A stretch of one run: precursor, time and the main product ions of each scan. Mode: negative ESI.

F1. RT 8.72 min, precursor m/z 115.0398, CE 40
68.9955   1.00
69.9989   0.04
71.0502   0.02
72.0453   0.03
73.0294   0.02
84.9908   0.05
98.0252   0.04
99.9263   0.05
102.9891   0.03
112.9857   0.07
113.0026   0.02

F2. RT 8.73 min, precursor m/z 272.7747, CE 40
126.9047   1.00
270.7776   0.20
272.7752   0.18

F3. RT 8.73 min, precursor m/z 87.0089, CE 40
52.7959   0.09
64.7482   0.12
64.8382   0.09
69.0817   0.11
78.6868   0.11
87.0087   1.00

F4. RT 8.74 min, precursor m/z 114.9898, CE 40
68.9956   1.00
69.0344   0.02
69.9989   0.03
72.0452   0.02
84.9909   0.06
98.0251   0.03
99.9264   0.03
102.9892   0.02
112.9857   0.06
113.0031   0.03

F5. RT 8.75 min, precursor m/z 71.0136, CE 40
53.0029   0.03
68.9952   0.01
68.9981   0.02
71.0137   1.00

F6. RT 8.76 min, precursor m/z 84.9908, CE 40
69.9062   0.49
75.9292   0.55
82.9545   0.76
83.0254   1.00
83.0368   0.57
84.9905   0.82

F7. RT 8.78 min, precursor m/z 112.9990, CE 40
68.9955   1.00
69.9989   0.01
84.9907   0.08
113.0029   0.02

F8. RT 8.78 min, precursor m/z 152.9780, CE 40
64.9987   0.03
66.9942   0.22
69.0349   0.01
82.0301   0.02
87.0090   0.02
108.9215   0.02
108.9885   0.17
110.9844   1.00
111.0205   0.02
125.0603   0.02

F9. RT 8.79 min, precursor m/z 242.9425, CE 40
118.9660   0.06
146.9608   1.00
147.9644   0.03
174.9556   0.20
189.0079   0.02

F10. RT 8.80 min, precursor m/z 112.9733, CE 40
68.9955   1.00
69.9990   0.01
84.9907   0.06

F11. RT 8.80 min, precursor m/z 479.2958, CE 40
69.9601   0.02
78.9591   0.20
140.0116   0.03
152.9951   0.04
280.2372   0.03
281.2476   1.00
282.2513   0.76
283.2543   0.31
339.1508   0.02

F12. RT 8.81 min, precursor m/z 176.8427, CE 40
118.9659   0.50
133.9536   0.01
146.9608   1.00
147.9641   0.05
148.9565   0.01
176.8428   0.60

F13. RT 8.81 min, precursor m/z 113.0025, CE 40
68.9955   1.00
84.9908   0.05
113.0025   0.02

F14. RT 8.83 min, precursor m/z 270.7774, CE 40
59.0137   0.02
126.9047   1.00
268.7784   0.05
270.7772   0.30

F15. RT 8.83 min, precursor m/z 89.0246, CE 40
59.0137   0.03
59.9152   0.03
71.0137   0.04
89.0246   1.00

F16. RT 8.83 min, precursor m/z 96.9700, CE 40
78.9591   1.00
95.0256   0.01
96.9700   0.19

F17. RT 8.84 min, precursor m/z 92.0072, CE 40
60.0208   0.86
63.2986   0.83
68.7600   0.88
75.4819   0.92
81.0703   0.87
87.9634   0.92
88.2730   1.00
89.2624   1.00

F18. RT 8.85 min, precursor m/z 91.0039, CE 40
54.1527   0.09
62.8305   0.10
86.5252   0.11
89.0247   1.00

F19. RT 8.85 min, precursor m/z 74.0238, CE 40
55.0097   0.01
56.0129   0.05
72.0082   0.02
72.0171   0.07
74.0238   1.00

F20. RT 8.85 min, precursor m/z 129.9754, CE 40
51.9865   0.01
59.0136   0.02
61.9881   1.00
84.9853   0.19
85.0297   0.02
85.0659   0.02
87.0453   0.05
88.0407   0.01
99.9264   0.03
101.0433   0.03
102.0467   0.08
102.9892   0.07
111.0453   0.01
128.0349   0.02

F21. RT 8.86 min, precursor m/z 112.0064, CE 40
68.9955   1.00
84.9908   0.06

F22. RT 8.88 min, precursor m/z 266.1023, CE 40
52.0015   0.19
59.0134   0.22
61.9882   0.96
96.9606   1.00
110.9427   0.40
112.9848   0.30
134.0435   0.26
151.0889   0.25
169.9062   0.26
175.1129   0.33

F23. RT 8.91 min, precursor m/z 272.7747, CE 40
59.0137   0.01
126.9048   1.00
270.7774   0.22
272.7751   0.20

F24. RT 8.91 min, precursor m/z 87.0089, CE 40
63.0111   0.15
67.9191   0.13
87.0091   1.00

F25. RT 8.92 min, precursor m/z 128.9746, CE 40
59.0136   0.01
61.9881   1.00
82.9897   0.02
83.0504   0.02
84.9853   0.21
85.0299   0.02
86.0611   0.01
88.0404   0.01
99.9263   0.02
100.0404   0.01
101.0430   0.02
102.0468   0.01
102.9890   0.01
111.0452   0.01
126.9047   0.88
128.9745   0.04

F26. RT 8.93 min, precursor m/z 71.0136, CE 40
53.0028   0.03
54.0064   0.01
68.9950   0.01
68.9985   0.02
71.0137   1.00

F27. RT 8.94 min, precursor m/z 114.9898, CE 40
68.9955   1.00
69.9989   0.02
72.0452   0.01
84.9908   0.05
98.0250   0.02
99.9263   0.03
102.9889   0.01
112.9856   0.06
113.0025   0.02

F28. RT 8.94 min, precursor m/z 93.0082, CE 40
50.0591   0.69
71.8787   0.79
93.0095   1.00

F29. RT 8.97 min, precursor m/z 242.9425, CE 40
118.9659   0.07
146.9607   1.00
147.9643   0.03
174.9555   0.21
189.0070   0.02

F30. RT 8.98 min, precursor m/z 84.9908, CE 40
60.8930   0.43
82.9543   0.92
83.0363   0.54
84.9910   1.00

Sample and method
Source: Caenorhabditis elegans
Treatment: heat shock
Fraction: 4-4.5 min
Method: negative mode
This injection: fractionation: fraction 4-4.5 min
Study: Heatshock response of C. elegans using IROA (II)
